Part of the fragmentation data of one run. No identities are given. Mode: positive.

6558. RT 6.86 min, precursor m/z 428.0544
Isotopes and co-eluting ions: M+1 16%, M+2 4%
97.0285 4
123.0564 5
136.0672 100
155.0822 3
175.1189 3
178.0753 3
255.1488 3
348.0814 12
386.0305 3
399.2072 3
416.2413 15

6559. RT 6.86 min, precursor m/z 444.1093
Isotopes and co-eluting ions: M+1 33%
59.9380 8
70.0644 15
84.0792 8
85.0303 8
93.0473 8
97.0341 15
123.0657 8
136.0639 100
144.0616 8
169.0994 8
214.0795 15
232.0880 22
246.1161 15
348.0761 15

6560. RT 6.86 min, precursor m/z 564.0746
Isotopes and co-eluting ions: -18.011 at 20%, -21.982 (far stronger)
97.0313 9
136.0721 7
180.0575 4
200.9384 20
216.9928 18
223.1072 4
232.0944 4
246.1073 4
250.0984 44
254.0724 4
296.9623 44
314.9745 34
450.0405 100
564.0765 18

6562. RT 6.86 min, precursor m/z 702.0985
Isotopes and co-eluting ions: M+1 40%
216.9908 6
250.1073 32
270.0460 15
296.9623 9
312.9351 12
314.9845 9
330.9555 15
408.9733 9
450.0345 60
466.0108 100
546.0715 32
562.0323 42
564.0665 95
580.0459 65

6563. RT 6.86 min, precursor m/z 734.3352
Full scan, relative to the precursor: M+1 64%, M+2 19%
129.1061 6
160.0781 3
213.0937 3
226.1318 3
244.1336 3
337.1664 3
355.1756 4
362.1595 3
373.1889 6
427.0048 3
466.0108 4
562.0389 3
580.0628 4
734.3302 100

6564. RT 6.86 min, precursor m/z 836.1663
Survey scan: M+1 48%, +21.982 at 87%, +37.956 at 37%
64.0032 5
136.0688 10
219.2594 5
232.0965 5
246.2704 5
271.8249 5
324.1694 10
428.0596 10
524.0806 39
542.0887 46
621.2159 14
664.1487 100
734.3188 51
819.8317 10

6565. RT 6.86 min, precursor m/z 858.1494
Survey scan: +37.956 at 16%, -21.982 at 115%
49.9181 6
72.0820 6
260.1726 6
348.0840 6
349.0732 6
450.0405 6
546.0617 16
564.0798 100
664.1450 16
686.1235 56
689.3594 6
718.0682 12
736.0717 16
836.5227 6

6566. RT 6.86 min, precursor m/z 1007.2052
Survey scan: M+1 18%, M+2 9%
348.0866 15
428.0422 15
524.0838 29
525.0881 15
542.1050 49
543.0969 22
544.1061 15
564.0832 43
664.1487 100
665.1306 44
666.1603 22
686.1271 15
736.0945 29
858.4803 15

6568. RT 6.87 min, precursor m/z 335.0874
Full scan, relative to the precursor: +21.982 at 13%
75.0447 2
81.0338 11
85.0303 4
98.9874 100
109.0317 26
123.0610 3
127.0433 4
163.0667 3
173.0292 10
261.0437 7

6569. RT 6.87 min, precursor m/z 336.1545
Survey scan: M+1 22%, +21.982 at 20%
74.0231 4
84.0470 62
87.0574 19
98.9860 36
116.0364 5
126.0583 100
133.0659 25
138.0596 13
144.0717 4
168.0757 4
173.0310 4
181.0658 4
186.0831 4
204.0982 10

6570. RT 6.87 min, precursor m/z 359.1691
70.0667 100
84.0457 25
87.0548 9
115.0906 9
123.0548 19
126.0599 26
133.0626 19
138.0596 9
196.0045 9
199.1117 24
226.1677 9
227.1092 19
244.1050 14
245.0809 9

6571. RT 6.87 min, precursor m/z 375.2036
44.0496 4
70.0644 13
84.0818 100
100.0389 9
101.1129 9
102.0562 28
129.1045 46
130.0932 17
147.1172 44
203.1517 9
240.1382 17
258.1612 17
276.1609 9
375.2087 38

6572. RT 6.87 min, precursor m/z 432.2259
74.0824 25
84.0521 25
99.0811 25
102.0576 25
123.0563 50
129.1061 75
133.0885 50
147.1189 50
171.0807 100
195.1142 50
262.1552 50
277.1240 50
278.1122 50
415.2010 50

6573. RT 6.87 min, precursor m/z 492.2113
73.0289 25
85.0290 38
97.0313 38
115.0469 50
127.0401 62
129.1045 12
133.0545 100
145.0534 62
147.8425 12
163.0649 62
223.0715 25
241.0777 50
259.0878 38
295.1269 38

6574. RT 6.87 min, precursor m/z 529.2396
97.0271 6
123.0595 6
136.0721 3
180.0951 100
182.0657 8
357.0638 5

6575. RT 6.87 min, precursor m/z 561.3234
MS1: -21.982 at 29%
52.9608 8
59.9598 8
97.0299 16
110.0746 8
136.0704 16
155.0909 16
180.0970 24
213.1326 24
252.1406 16
310.1815 24
349.2044 24
406.0029 16
407.2385 100
543.1197 16

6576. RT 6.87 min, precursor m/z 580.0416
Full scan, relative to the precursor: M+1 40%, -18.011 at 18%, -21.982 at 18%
97.0354 3
136.0704 3
250.1006 7
312.9325 10
330.9656 7
348.0839 10
351.9437 7
386.0359 14
407.2385 10
408.0557 10
466.0107 100
483.9925 7
561.2861 7
562.0355 10

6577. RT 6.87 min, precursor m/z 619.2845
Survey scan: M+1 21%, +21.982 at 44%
143.1218 5
153.0429 5
167.8134 5
171.1175 10
187.0698 5
219.1553 5
227.0795 10
288.1287 15
304.1520 10
316.1228 69
387.1660 100
465.9986 10
473.2255 10
486.2335 15

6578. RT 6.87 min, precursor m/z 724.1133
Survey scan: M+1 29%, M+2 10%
69.0213 7
78.0397 7
97.0299 21
136.0622 27
178.0753 7
232.0900 14
250.1117 21
316.1178 14
387.1550 27
488.0356 34
566.0574 14
584.0567 34
602.0619 100
724.1212 27

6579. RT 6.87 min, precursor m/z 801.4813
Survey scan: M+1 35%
125.1275 1
157.0044 1
250.1161 1
383.9677 1
413.2074 1
427.0105 1
427.2922 1
488.0201 1
493.0220 1
514.7599 1
551.3551 1
602.0688 1
673.3651 1
801.4774 100

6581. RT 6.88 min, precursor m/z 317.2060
46.0702 100
70.0702 67
71.0548 33
88.0766 33
91.0571 33
97.0340 33
98.0653 33
127.0892 67
147.0865 100
173.0884 100
197.1178 67
215.1274 67
230.1330 100
255.1263 67

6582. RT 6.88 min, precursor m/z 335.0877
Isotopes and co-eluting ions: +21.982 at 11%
81.0351 11
85.0316 3
98.9874 100
109.0303 16
127.0417 4
163.0631 3
173.0273 7
261.0482 5

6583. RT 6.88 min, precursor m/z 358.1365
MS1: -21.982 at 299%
70.0679 5
80.9757 5
84.0844 5
98.9860 100
109.0288 8
123.0579 50
143.0327 14
155.1259 5
173.0273 5
226.1106 5
238.0954 5
243.1026 27
313.1140 8
358.1401 31

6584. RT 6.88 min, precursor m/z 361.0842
58.0651 33
71.0501 10
98.9916 10
111.0559 10
123.0595 100
136.0639 80
190.0281 10
211.0797 10
212.0445 25
214.0260 10
240.0445 15
269.1483 10
273.1332 10
297.0663 10

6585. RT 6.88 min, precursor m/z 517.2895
70.0726 4
74.0630 4
109.0141 4
123.0579 7
126.0568 7
129.1093 7
185.1010 7
214.0240 7
217.1273 11
256.1352 11
262.1484 11
314.1818 24
500.2536 11
517.2915 100

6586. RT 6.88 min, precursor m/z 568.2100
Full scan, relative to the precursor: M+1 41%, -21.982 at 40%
177.0378 4
213.0239 2
231.0506 2
245.0743 2
306.0889 4
311.1823 2
336.0576 2
408.4901 2
421.1009 5
439.1092 4
517.2947 10
517.7967 4
550.1512 6
568.2061 100

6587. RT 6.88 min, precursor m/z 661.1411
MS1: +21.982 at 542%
106.0890 11
123.0610 32
136.0704 11
177.0397 22
218.8808 11
247.0915 11
256.1104 11
281.2710 11
287.1014 11
343.1382 22
415.0406 22
428.0421 22
439.0916 22
568.1993 100

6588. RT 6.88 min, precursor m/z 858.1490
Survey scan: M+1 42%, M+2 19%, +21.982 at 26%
97.0313 4
108.9364 2
123.0595 2
148.1725 2
208.0038 2
450.0284 6
546.0582 9
564.0730 100
584.9775 4
664.1267 4
686.1343 37
718.0830 4
736.0829 14
858.1425 4

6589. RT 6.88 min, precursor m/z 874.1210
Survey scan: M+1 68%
210.9919 9
250.0984 17
257.9038 9
300.0945 9
341.3416 9
562.0488 26
564.0696 67
580.0525 35
686.1343 17
702.1035 17
734.0482 63
752.0493 100
857.9736 17
858.4059 17

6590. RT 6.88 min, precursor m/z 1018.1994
169.1304 25
176.0668 25
189.9390 25
228.2840 25
317.9921 25
428.0566 50
542.0688 50
543.0837 50
564.0797 75
664.1484 100
665.1557 75
752.0531 50
873.9161 100
874.4148 50

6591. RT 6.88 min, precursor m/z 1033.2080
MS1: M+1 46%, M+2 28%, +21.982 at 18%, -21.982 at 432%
135.8967 4
154.0774 4
166.9117 4
223.0421 4
232.0964 4
263.2395 4
283.8128 4
321.0594 4
564.0630 57
686.1159 100
893.1527 8
911.1430 17
1018.5416 12
1033.1978 27

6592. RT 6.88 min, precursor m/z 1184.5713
52.0109 25
55.9462 25
151.8093 25
226.0705 25
346.8003 25
364.4121 25
377.7911 25
403.4329 25
564.0696 100
664.1448 50
686.1085 100
1033.2294 50
1082.6350 50
1159.2297 50

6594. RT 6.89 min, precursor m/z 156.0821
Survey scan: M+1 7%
56.0504 8
66.0362 3
68.0511 6
81.0453 8
82.0556 20
83.0631 63
93.0488 33
95.0619 8
110.0763 100

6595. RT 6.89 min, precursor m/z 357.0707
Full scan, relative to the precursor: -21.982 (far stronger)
54.0340 6
56.0515 9
68.0511 9
81.0479 15
82.0530 22
83.0631 46
93.0461 63
110.0748 100
176.9932 18
195.0085 12
203.0598 9
229.1579 6
265.0099 12
283.0277 6

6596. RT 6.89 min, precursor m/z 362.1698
72.0809 100
84.0471 40
98.9876 40
102.0606 40
123.0690 40
134.0503 40
136.0690 40
137.0675 40
155.1226 40
173.0294 40
183.1237 60
201.1358 80
228.9899 40
245.0878 40

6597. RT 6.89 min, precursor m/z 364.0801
70.0703 5
74.0607 5
84.0419 10
85.0395 5
87.9844 5
123.0596 14
136.0673 100
148.0615 10
153.1005 10
184.0759 10
248.0869 19
248.9421 10
296.9577 10
346.0684 14

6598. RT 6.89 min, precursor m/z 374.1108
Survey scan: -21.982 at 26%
46.0684 10
70.0656 21
80.0527 10
86.0443 10
102.0578 10
115.0561 10
116.0714 10
119.1070 10
123.0643 42
136.0640 100
147.1208 21
181.0982 21
203.1620 21
357.2316 21

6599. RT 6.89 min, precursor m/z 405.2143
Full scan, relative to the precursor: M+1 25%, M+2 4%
84.0832 61
97.0300 12
102.0578 68
112.0431 15
129.1063 86
130.0886 45
147.1157 68
240.1428 15
241.0933 17
258.1570 66
276.1660 23
369.1955 14
387.1997 21
405.2137 100

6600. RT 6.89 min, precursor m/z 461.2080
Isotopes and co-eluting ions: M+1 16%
84.0832 10
104.1053 38
123.0596 10
129.1078 63
130.1094 15
147.1208 10
184.0854 10
201.0940 10
202.0917 10
216.1410 15
217.1483 10
244.1426 10
258.1164 100
405.2109 24

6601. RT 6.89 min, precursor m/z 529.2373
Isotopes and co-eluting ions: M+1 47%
97.0328 6
104.1082 4
123.0596 12
129.1047 4
136.0657 4
180.0916 100
182.0697 6
258.1164 4
357.0775 4

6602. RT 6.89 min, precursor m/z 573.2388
72.0785 17
86.1042 17
121.0010 17
129.0999 34
147.0833 34
180.0897 51
208.0669 34
225.0956 51
273.1219 100
291.1307 51
309.1383 34
458.2681 34
555.2235 86
573.2362 86

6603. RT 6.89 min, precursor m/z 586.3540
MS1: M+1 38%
70.0703 2
84.9760 2
172.8760 2
185.8055 2
197.9792 2
226.1617 4
247.1404 4
285.1691 7
336.9604 4
472.0224 9
481.2946 4
568.0427 4
573.2429 4
586.3489 100

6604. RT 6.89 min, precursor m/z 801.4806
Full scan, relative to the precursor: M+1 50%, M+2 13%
71.0620 1
86.0938 1
210.0929 1
214.8619 1
224.1941 1
256.0928 1
268.2318 1
413.2251 2
427.0023 3
586.3762 3
654.4208 3
673.3879 2
797.4175 2
801.4825 100

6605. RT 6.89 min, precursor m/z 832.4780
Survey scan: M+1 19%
61.0728 4
129.8931 4
186.0239 4
195.0085 4
281.0522 4
338.0421 9
348.0818 4
355.0833 4
395.7109 9
429.1075 9
503.1314 9
801.4825 95
802.4814 9
832.4678 100

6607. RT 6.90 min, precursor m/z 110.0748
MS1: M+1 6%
41.9641 4
43.0444 5
44.9826 4
46.0378 4
49.0463 5
54.0350 10
56.0515 100
66.0385 25
69.0448 10
81.0491 25
82.0568 32
83.0631 63
93.0501 36
110.0763 15

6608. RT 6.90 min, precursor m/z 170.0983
41.0398 3
56.0515 10
68.0499 9
81.0453 17
82.0543 4
83.0618 64
93.0461 4
95.0632 12
96.0716 70
97.0785 19
107.0641 5
109.0774 22
124.0907 100
125.0711 4

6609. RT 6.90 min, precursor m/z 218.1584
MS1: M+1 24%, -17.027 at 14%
44.0506 8
46.0645 8
55.0553 6
67.0543 6
83.0656 6
84.0832 100
85.0304 17
95.0591 6
96.0716 6
97.0798 6
124.0891 11
130.0934 8
145.0807 14
147.1174 8

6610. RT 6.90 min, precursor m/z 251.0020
43.0158 5
68.0511 10
84.0432 16
86.0612 10
98.0613 10
102.0592 10
114.0588 16
130.0533 21
149.0327 10
152.0745 21
158.9547 88
176.9707 10
196.9701 48
223.9816 100

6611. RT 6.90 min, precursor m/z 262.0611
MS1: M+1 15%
56.0525 7
60.0807 10
70.0656 57
71.0739 13
74.0220 7
80.0514 7
84.0806 13
86.0990 68
130.0517 10
139.0872 10
158.9565 10
184.9693 100
202.9837 10
244.0504 13

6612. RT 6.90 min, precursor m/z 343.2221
70.0680 17
72.0821 100
97.0300 34
98.0349 22
123.0596 17
136.0640 7
140.0851 7
141.1049 7
175.1210 17
184.9750 7
245.0922 7
246.1252 7
307.2016 7
343.2245 7

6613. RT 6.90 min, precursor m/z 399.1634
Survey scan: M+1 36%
67.9259 8
69.0319 15
70.0656 31
74.0619 15
97.0314 46
98.0363 15
100.0798 31
102.0578 15
129.0647 15
136.0706 100
163.0490 15
250.1076 83
298.1068 15
302.1483 15

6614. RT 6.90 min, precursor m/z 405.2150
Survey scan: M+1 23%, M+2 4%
84.0845 72
102.0578 90
112.0416 14
129.1047 88
130.0902 62
147.1191 100
199.0762 16
240.1450 21
241.0933 18
258.1570 70
276.1660 26
369.1874 10
387.2080 22
405.2166 92

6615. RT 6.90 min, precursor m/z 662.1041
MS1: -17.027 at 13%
84.0858 58
102.0592 78
129.1126 39
130.0918 78
136.0673 19
137.0642 19
147.1174 78
213.0959 39
241.0933 39
258.1638 39
276.1660 58
387.1997 39
405.2194 100
426.0387 39

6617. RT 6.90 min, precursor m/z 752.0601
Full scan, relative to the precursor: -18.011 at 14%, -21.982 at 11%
136.0657 26
232.0946 13
348.0818 3
428.0542 100
444.1098 3
524.0811 62
542.0925 32
664.1494 3

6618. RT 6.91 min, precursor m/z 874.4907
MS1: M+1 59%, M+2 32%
104.0479 1
105.8635 1
123.0643 1
484.9613 1
562.0328 1
631.2961 1
636.0721 1
666.5527 1
735.0623 1
752.0656 2
752.3316 1
753.0681 2
856.4523 1
874.4907 100

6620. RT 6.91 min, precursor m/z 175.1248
42.0361 2
46.0330 5
60.0588 12
68.0522 2
70.0667 100
71.0560 5
72.0856 5
74.0074 5
84.0857 5
98.0640 5
98.9847 7
100.9900 7
116.0758 5
130.1109 5

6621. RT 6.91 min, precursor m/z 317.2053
46.0664 25
70.0679 100
75.0581 50
84.0792 50
115.0922 50
147.0849 100
155.0909 75
169.1086 50
173.1014 75
197.1238 50
230.1246 50
241.2306 50
260.1862 50
272.1471 50

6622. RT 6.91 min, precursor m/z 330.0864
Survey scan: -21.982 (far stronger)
70.0632 12
98.9847 24
136.0639 47
152.0380 47
201.0400 59
237.0362 24
239.0767 24
255.0501 24
256.0341 24
273.0636 24
278.0841 36
285.0668 100
312.0681 36
313.0719 24

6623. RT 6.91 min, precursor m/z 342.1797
70.0656 4
97.0313 100
113.0374 5

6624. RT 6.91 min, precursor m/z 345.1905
70.0691 14
72.0809 7
97.0313 58
98.9875 37
112.0474 10
123.0595 17
127.0909 10
129.1077 22
136.0656 100
173.0977 17
192.9590 10
204.1425 17
230.0819 10
247.1026 30

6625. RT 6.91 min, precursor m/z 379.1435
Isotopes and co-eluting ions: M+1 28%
40.9390 18
57.0809 18
70.0667 36
76.0427 18
84.0857 18
98.9903 36
102.0421 18
130.0516 55
136.0656 36
147.0798 73
148.0494 100
203.2579 36
215.0677 73
232.0987 36

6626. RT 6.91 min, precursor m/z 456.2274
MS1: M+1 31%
70.0644 100
97.0327 60
116.0788 40
123.0595 40
124.0609 40
195.0849 40
199.1098 40
212.1101 100
213.0916 60
227.1051 100
230.1246 60
244.1007 40
341.1548 100
456.2211 100

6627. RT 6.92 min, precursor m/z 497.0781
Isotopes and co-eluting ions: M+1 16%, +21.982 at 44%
69.0330 8
70.0632 4
79.0236 4
86.0976 8
97.0313 100
98.9861 8
123.0595 4
129.1077 4
136.0705 8
173.0256 16
213.0322 8
317.0982 8
325.0658 12
341.1678 8

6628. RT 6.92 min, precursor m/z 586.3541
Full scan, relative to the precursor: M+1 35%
70.0667 3
72.0833 3
79.9697 3
86.0768 3
87.0443 3
97.0327 5
112.0876 3
136.0574 3
186.0947 3
285.1688 13
472.3029 5
481.3158 5
486.2368 5
586.3586 100

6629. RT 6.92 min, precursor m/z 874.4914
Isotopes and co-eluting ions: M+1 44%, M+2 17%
179.9632 1
185.1182 1
217.1274 1
228.1058 1
244.1688 1
357.2658 1
456.3322 1
586.3484 3
686.4107 1
734.0256 2
743.1539 1
752.0727 1
856.4721 2
874.4899 100

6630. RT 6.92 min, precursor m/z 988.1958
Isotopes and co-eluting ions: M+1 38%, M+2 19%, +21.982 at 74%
103.9203 3
524.0839 7
542.0953 11
664.1415 100
752.0688 3
874.4858 27

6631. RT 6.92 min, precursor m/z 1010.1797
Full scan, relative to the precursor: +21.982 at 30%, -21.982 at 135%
223.8510 3
232.0923 3
247.9251 3
253.0184 3
542.0593 6
546.0552 12
564.0699 100
664.1415 26
686.1199 87
870.0944 9
888.1368 9
910.1298 6
987.8690 6
1010.1808 15

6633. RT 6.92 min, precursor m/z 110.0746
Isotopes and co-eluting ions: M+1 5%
40.9129 4
42.0370 5
42.9826 4
45.9015 4
49.0620 5
54.0350 9
56.0514 100
66.0362 24
69.0447 5
81.0465 26
82.0580 24
83.0630 85
93.0487 25
95.0467 5

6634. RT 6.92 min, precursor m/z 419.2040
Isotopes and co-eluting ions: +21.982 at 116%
55.0782 33
56.0525 33
71.0892 67
83.0656 67
100.0445 67
116.0834 67
123.0579 100
124.0624 100
136.0606 67
179.0575 67
191.1224 100
213.0999 67
247.1026 67
377.1714 67

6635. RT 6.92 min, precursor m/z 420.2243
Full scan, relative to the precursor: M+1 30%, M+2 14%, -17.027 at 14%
70.0656 54
84.0805 54
97.0368 100
101.1101 36
123.0564 36
129.1061 54
130.0917 36
137.0575 36
147.1172 36
171.0881 36
204.1505 36
216.1201 36
254.9805 36
256.1128 36

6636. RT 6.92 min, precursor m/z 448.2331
70.0679 10
86.0624 10
115.0877 10
129.0694 10
130.0532 15
140.0883 10
163.0739 10
179.0519 10
198.9532 15
268.1533 10
286.1736 10
302.1627 10
361.2000 20
448.2267 100

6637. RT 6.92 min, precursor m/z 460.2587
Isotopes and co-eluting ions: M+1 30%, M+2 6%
84.0818 11
116.0758 3
129.1046 100
181.1019 3
198.1353 8
199.0780 3
216.1408 48
240.1426 3
244.1732 5
267.1600 4
309.1652 21
327.1850 15
345.2006 8
460.2614 17

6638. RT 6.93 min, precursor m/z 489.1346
129.1046 13
136.0475 2
153.0760 4
171.1157 4
184.0776 29
216.1366 9
226.0875 7
264.0474 100
309.1800 4
327.1799 4
360.0791 24
378.0808 11
460.2705 9
489.1386 9

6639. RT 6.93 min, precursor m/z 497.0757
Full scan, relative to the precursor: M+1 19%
70.0656 4
97.0313 100
98.9917 4
110.0776 4
136.0639 4
173.0256 8
213.0301 10
227.0648 4
264.0543 6
325.0557 6
360.0764 6
378.0863 4
428.0480 4
489.3034 4

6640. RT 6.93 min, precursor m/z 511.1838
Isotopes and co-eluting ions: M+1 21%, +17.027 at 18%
97.0285 13
98.0320 4
130.0516 4
136.0606 4
157.1049 4
177.0397 9
179.0632 4
204.0943 4
206.0565 4
249.0638 9
365.1128 17
452.0313 9
497.1687 9
511.1824 100

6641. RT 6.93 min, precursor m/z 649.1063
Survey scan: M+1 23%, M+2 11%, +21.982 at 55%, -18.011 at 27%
70.0656 4
86.1002 4
97.0327 100
103.9475 4
113.0404 4
136.0623 4
195.0162 8
203.1117 8
213.0219 21
227.0839 8
234.8129 4
325.0531 68
348.0710 8
511.1729 15

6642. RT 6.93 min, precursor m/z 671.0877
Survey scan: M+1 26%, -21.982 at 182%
97.0327 3
325.0608 4
347.0387 100
348.0814 4
468.2525 3
671.0807 3

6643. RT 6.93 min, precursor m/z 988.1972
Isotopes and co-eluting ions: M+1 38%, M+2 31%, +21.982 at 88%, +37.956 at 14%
232.1008 2
347.0465 5
524.0806 5
542.0887 11
662.0931 2
664.1379 100
665.1198 2
988.2047 2

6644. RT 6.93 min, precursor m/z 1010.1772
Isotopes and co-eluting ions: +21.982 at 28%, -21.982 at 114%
81.1047 3
250.1007 3
265.1859 3
314.9696 3
348.0605 3
364.7289 3
375.2279 3
542.0953 8
546.0815 5
564.0699 93
664.1487 23
686.1162 100
870.1109 5
888.1243 13

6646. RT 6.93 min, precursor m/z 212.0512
43.0323 7
44.0524 100
69.0470 4
79.9898 4
80.9770 5
86.0768 4
87.0561 20
90.0582 97
98.0055 7
104.9889 5
114.0707 60
115.0545 9
123.0018 49
123.9857 92

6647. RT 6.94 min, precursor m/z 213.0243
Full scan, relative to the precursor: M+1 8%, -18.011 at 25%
44.0543 46
45.0524 79
70.0656 100
77.0410 23
80.9757 23
90.0528 23
91.0639 35
110.0747 23
114.0707 23
115.0741 23
116.0743 23
123.0018 23
123.9826 77
124.9830 35

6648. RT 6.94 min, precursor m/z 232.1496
60.0545 15
70.0667 100
71.0501 31
72.0832 15
75.0362 15
85.0316 15
97.0271 15
98.9791 15
112.0906 31
116.0743 31
136.0606 31
162.0830 46
176.1004 31
204.0963 31

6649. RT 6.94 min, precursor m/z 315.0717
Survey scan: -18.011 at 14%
45.8996 4
69.0330 7
70.0632 22
84.0818 11
96.0481 15
97.0299 100
99.0574 11
103.0568 7
114.0602 7
117.0696 7
132.0659 7
182.0544 7
187.1199 7
219.0971 7

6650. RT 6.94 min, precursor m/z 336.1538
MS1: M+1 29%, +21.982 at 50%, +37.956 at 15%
74.0255 4
81.0364 4
83.0617 4
84.0444 65
87.0601 13
114.0572 4
126.0584 100
133.0643 36
136.0704 7
138.0613 18
144.0734 7
186.0832 7
204.0983 7
211.0736 7

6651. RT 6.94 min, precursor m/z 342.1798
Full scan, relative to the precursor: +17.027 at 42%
97.0313 100
113.0389 5

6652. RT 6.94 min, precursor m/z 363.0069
60.0458 5
70.0691 4
84.0844 4
97.0327 100
113.0404 7
136.0639 26
136.9374 9
219.1033 5
227.1283 9
230.0798 9
245.1227 5
247.1070 9
248.0822 5
262.1599 28

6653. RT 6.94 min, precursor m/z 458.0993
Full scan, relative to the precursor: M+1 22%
70.0632 2
74.0280 2
88.0437 3
97.0299 13
110.0761 2
116.0364 5
134.0517 13
136.0688 4
149.0463 2
180.0933 100
212.0589 4
213.0198 2
247.1070 5
248.9862 2

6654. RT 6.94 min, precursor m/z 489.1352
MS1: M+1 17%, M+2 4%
184.0814 22
226.0896 7
264.0519 100
280.1056 3
360.0790 36
378.0835 16
489.1324 4

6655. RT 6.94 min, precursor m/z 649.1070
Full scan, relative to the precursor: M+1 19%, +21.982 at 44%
41.0307 3
97.0327 100
184.0814 17
195.0181 8
213.0198 32
226.0917 5
227.0732 10
264.0542 40
324.0657 5
325.0556 61
348.0892 5
360.0710 36
378.0835 13
489.1448 5

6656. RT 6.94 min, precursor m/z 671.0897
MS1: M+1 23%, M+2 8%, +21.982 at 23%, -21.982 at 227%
249.0571 2
325.0556 3
345.9817 2
347.0360 100
348.0814 2
541.0355 2

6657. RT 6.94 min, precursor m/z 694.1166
97.0313 7
101.0535 7
110.0747 7
120.9654 7
136.0639 7
191.0272 13
232.1008 13
347.0229 67
369.0115 20
370.0678 100
428.0567 33
524.0773 33
542.1017 13
671.3901 13

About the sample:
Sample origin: Homo sapiens
Mass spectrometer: ABI Sciex 6600 TripleTOF
Preparation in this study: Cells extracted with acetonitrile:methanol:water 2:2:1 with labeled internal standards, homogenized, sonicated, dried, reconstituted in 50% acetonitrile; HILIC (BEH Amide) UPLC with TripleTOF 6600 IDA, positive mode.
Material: breast cancer cells
Genotype: YEATS6 knockdown
Strain: MCF-7
This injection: sample source: MCF-7 cell
Data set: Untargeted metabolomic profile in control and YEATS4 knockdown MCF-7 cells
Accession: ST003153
